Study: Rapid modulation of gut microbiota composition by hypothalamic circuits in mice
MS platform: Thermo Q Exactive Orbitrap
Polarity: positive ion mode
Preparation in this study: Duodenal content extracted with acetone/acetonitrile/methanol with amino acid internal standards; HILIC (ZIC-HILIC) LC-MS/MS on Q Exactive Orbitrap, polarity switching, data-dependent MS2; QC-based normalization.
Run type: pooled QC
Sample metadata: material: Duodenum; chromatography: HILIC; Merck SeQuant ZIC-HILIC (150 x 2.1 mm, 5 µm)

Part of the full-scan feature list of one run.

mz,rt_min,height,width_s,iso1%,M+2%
345.1761,4.47,6.5e4,16,-,-
272.1600,4.52,4.1e5,19,-,-
119.0351,4.52,3.0e5,13,-,-
342.2998,4.52,3.0e5,16,-,-
373.2074,4.52,2.6e5,19,-,-
150.1274,4.52,2.3e5,26,-,-
634.3260,4.52,2.0e5,16,-,-
190.1335,4.52,1.8e5,19,-,-
347.1342,4.52,1.0e5,19,-,-
868.4573,4.52,9.2e4,23,-,-
149.0417,4.52,8.7e4,23,-,-
75.0998,4.52,7.8e4,75,-,-
169.0971,4.52,7.4e4,46,-,-
135.0662,4.52,7.2e4,19,-,-
552.2063,4.52,6.1e4,16,-,-
195.1491,4.52,6.1e4,46,-,-
140.0817,4.52,5.9e4,229,-,-
409.3136,4.52,4.7e4,127,-,-
137.0019,4.58,1.1e6,20,-,-
137.0882,4.58,1.1e6,13,-,-
137.0379,4.58,1.0e6,16,-,-
274.0806,4.58,7.5e5,13,-,-
154.0720,4.58,7.1e5,16,-,-
316.2112,4.58,6.6e5,19,20,-
480.3538,4.58,6.4e5,13,31,-
650.3212,4.58,6.2e5,19,37,-
885.5704,4.58,4.5e5,16,49,-
110.0348,4.58,4.2e5,16,-,-
159.0276,4.58,4.2e5,19,-,-
67.0417,4.58,3.3e5,19,-,-
883.5540,4.58,2.4e5,13,-,-
430.3673,4.58,2.0e5,29,39,-
160.0615,4.58,1.8e5,13,-,-
67.0286,4.58,1.4e5,16,-,-
300.2890,4.58,1.4e5,23,-,-
175.0015,4.58,1.2e5,16,-,-
671.2180,4.58,1.1e5,13,-,-
293.1854,4.58,1.0e5,36,-,-
117.0738,4.58,8.4e4,62,-,-
182.1034,4.58,8.1e4,13,-,-
119.0330,4.58,7.0e4,16,-,-
166.0804,4.58,6.4e4,43,-,-
238.1433,4.58,5.5e4,46,-,-
115.0502,4.58,4.5e4,26,-,-
652.3372,4.63,7.2e5,20,33,8
182.1538,4.63,7.0e5,20,11,-
137.0368,4.63,5.3e5,19,-,-
72.0808,4.63,4.7e5,62,-,-
60.0446,4.63,4.4e5,78,-,-
183.0914,4.63,3.8e5,20,-,-
764.5434,4.63,3.2e5,26,44,-
387.2232,4.63,3.1e5,20,-,-
64.0160,4.63,2.6e5,62,-,-
250.1042,4.63,2.4e5,16,-,-
272.1851,4.63,2.2e5,13,-,-
137.0320,4.63,2.1e5,16,-,-
173.1073,4.63,1.7e5,23,-,-
388.2535,4.63,1.5e5,140,-,-
137.0258,4.63,1.3e5,16,-,-
123.0853,4.63,1.2e5,49,-,-
115.1229,4.63,1.0e5,16,-,-
794.5875,4.63,9.8e4,23,-,-
577.5169,4.63,9.3e4,20,-,-
137.0712,4.63,8.3e4,26,-,-
494.3467,4.63,7.7e4,20,-,-
428.3512,4.63,7.6e4,29,-,-
749.5281,4.63,7.0e4,29,-,-
330.2786,4.63,3.9e4,33,-,-
69.0448,4.63,3.8e4,26,-,-
272.0999,4.68,8.8e5,13,-,-
766.5588,4.68,8.7e5,23,50,-
446.3988,4.68,5.2e5,23,38,-
137.0901,4.68,3.6e5,19,-,-
98.0600,4.68,3.3e5,150,-,-
180.1381,4.68,2.0e5,52,-,-
79.9897,4.68,1.5e5,62,-,-
151.1229,4.68,1.4e5,20,-,-
401.2389,4.68,1.0e5,26,-,-
276.1010,4.68,9.7e4,23,-,-
330.2998,4.68,8.9e4,26,-,-
138.1278,4.74,9.6e4,29,-,-
432.2085,4.74,7.8e4,17,-,-
155.0814,4.74,7.2e4,43,-,-
76.0757,4.74,5.8e4,79,-,-
160.1331,4.79,5.9e5,20,-,-
369.2128,4.79,1.5e5,20,-,-
150.0774,4.79,1.4e5,20,-,-
267.0972,4.79,1.3e5,13,-,-
331.0954,4.79,1.1e5,30,-,-
148.0361,4.79,1.0e5,17,-,-
308.0971,4.79,8.8e4,23,-,-
513.2664,4.79,7.4e4,20,-,-
128.0817,4.79,6.3e4,65,-,-
332.1447,4.79,5.7e4,20,-,-
115.0631,4.79,5.6e4,66,-,-
343.1970,4.79,5.4e4,46,-,-
168.1230,4.79,5.0e4,75,-,-
89.0708,4.79,4.6e4,23,-,-
249.0534,4.79,4.5e4,23,-,-
118.0862,4.85,1.5e6,82,-,-
